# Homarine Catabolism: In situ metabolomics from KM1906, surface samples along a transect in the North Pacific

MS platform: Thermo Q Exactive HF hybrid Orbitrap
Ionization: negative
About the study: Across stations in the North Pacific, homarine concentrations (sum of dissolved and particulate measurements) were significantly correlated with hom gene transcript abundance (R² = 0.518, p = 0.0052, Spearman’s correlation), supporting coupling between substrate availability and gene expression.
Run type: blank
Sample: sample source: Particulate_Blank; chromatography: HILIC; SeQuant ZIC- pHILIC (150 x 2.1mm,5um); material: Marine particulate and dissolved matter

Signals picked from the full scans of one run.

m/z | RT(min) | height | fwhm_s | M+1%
136.051 | 0.58 | 1.1e5 | 13 | -
148.051 | 0.58 | 7.7e4 | 11 | -
254.013 | 0.58 | 6.8e4 | 37 | -
227.057 | 0.61 | 4.4e4 | 7 | -
227.333 | 0.63 | 8.2e4 | 10 | -
93.044 | 0.63 | 6.8e4 | 26 | -
82.960 | 0.63 | 5.4e4 | 5 | -
114.935 | 0.67 | 2.1e5 | 4 | -
215.009 | 0.67 | 1.7e5 | 62 | -
164.034 | 0.67 | 6.6e4 | 6 | -
312.172 | 0.69 | 5.3e4 | 15 | -
133.051 | 0.71 | 1.1e5 | 5 | -
159.066 | 0.71 | 8.2e4 | 29 | -
188.092 | 0.71 | 5.9e4 | 15 | -
253.217 | 0.71 | 4.8e4 | 13 | -
471.943 | 0.72 | 7.3e4 | 10 | -
61.036 | 0.72 | 3.8e4 | 5 | -
156.943 | 0.74 | 6.2e4 | 22 | -
185.154 | 0.74 | 4.5e4 | 7 | -
109.040 | 0.75 | 3.0e5 | 5 | -
82.040 | 0.75 | 1.8e5 | 13 | -
65.013 | 0.75 | 1.5e5 | 6 | -
68.013 | 0.75 | 1.3e5 | 14 | -
107.043 | 0.75 | 1.0e5 | 7 | -
95.024 | 0.75 | 9.5e4 | 16 | -
99.019 | 0.75 | 6.9e4 | 7 | -
163.062 | 0.75 | 5.8e4 | 27 | -
124.051 | 0.75 | 5.8e4 | 7 | -
134.035 | 0.77 | 8.7e4 | 15 | -
171.102 | 0.77 | 5.9e4 | 36 | -
117.091 | 0.78 | 1.7e5 | 74 | -
111.019 | 0.78 | 6.1e4 | 21 | -
227.328 | 0.80 | 8.7e4 | 10 | -
265.157 | 0.80 | 6.3e4 | 45 | -
63.991 | 0.80 | 4.0e4 | 8 | -
61.001 | 0.81 | 2.6e5 | 15 | -
283.630 | 0.81 | 5.2e4 | 9 | -
134.972 | 0.81 | 4.8e4 | 10 | -
159.011 | 0.81 | 3.9e4 | 8 | -
109.941 | 0.83 | 1.8e5 | 209 | -
120.056 | 0.83 | 1.2e5 | 16 | -
87.044 | 0.84 | 2.9e5 | 25 | -
100.039 | 0.84 | 7.4e4 | 20 | -
91.029 | 0.86 | 2.1e5 | 21 | -
92.024 | 0.86 | 1.4e5 | 7 | -
145.051 | 0.86 | 1.2e5 | 19 | -
81.045 | 0.86 | 1.1e5 | 14 | -
110.035 | 0.86 | 6.2e4 | 12 | -
173.082 | 0.86 | 5.0e4 | 8 | -
84.008 | 0.88 | 1.1e5 | 52 | -
180.957 | 0.88 | 6.2e4 | 7 | -
227.323 | 0.89 | 7.7e4 | 8 | -
114.935 | 0.92 | 2.3e5 | 20 | -
107.035 | 0.92 | 2.1e5 | 11 | -
212.134 | 0.92 | 1.0e5 | 6 | -
105.045 | 0.92 | 8.2e4 | 12 | -
233.924 | 0.92 | 4.3e4 | 13 | -
276.932 | 0.94 | 7.0e4 | 27 | -
337.331 | 0.94 | 6.8e4 | 40 | -
157.086 | 0.94 | 5.2e4 | 10 | -
103.039 | 0.95 | 4.5e4 | 7 | -
80.916 | 0.97 | 1.7e5 | 18 | -
248.080 | 0.97 | 7.9e4 | 8 | -
61.017 | 0.99 | 2.1e5 | 7 | -
184.937 | 0.99 | 7.4e4 | 35 | -
116.933 | 1.00 | 1.4e5 | 86 | -
128.034 | 1.00 | 6.2e4 | 38 | -
94.931 | 1.00 | 5.8e4 | 11 | -
215.083 | 1.00 | 4.5e4 | 11 | -
227.057 | 1.02 | 4.9e4 | 21 | -
206.046 | 1.02 | 3.9e4 | 7 | -
212.235 | 1.03 | 1.6e5 | 5 | -
227.319 | 1.03 | 7.7e4 | 16 | -
95.028 | 1.03 | 4.5e4 | 13 | -
114.935 | 1.08 | 2.1e5 | 7 | -
188.092 | 1.08 | 5.3e4 | 10 | -
87.008 | 1.09 | 5.1e4 | 10 | -
93.017 | 1.14 | 5.7e4 | 97 | -
93.019 | 1.16 | 5.5e4 | 12 | -
358.881 | 1.19 | 4.5e4 | 9 | -
285.271 | 1.19 | 4.0e4 | 14 | -
65.013 | 1.20 | 5.4e4 | 11 | -
180.958 | 1.20 | 5.3e4 | 17 | -
78.966 | 1.22 | 2.0e5 | 14 | -
212.130 | 1.22 | 1.2e5 | 20 | -
170.996 | 1.22 | 8.6e4 | 14 | -
96.969 | 1.23 | 5.8e4 | 14 | -
117.055 | 1.23 | 4.3e4 | 14 | -
72.008 | 1.23 | 4.1e4 | 6 | -
156.943 | 1.25 | 5.6e4 | 21 | -
141.000 | 1.26 | 2.4e5 | 53 | -
227.313 | 1.26 | 9.8e4 | 19 | -
215.082 | 1.26 | 4.7e4 | 5 | -
136.947 | 1.28 | 8.7e4 | 57 | -
132.056 | 1.29 | 2.2e5 | 8 | -
114.935 | 1.29 | 2.2e5 | 10 | -
120.056 | 1.29 | 1.3e5 | 9 | -
133.051 | 1.29 | 1.3e5 | 7 | -
105.045 | 1.29 | 1.2e5 | 7 | -
118.040 | 1.29 | 1.1e5 | 7 | -
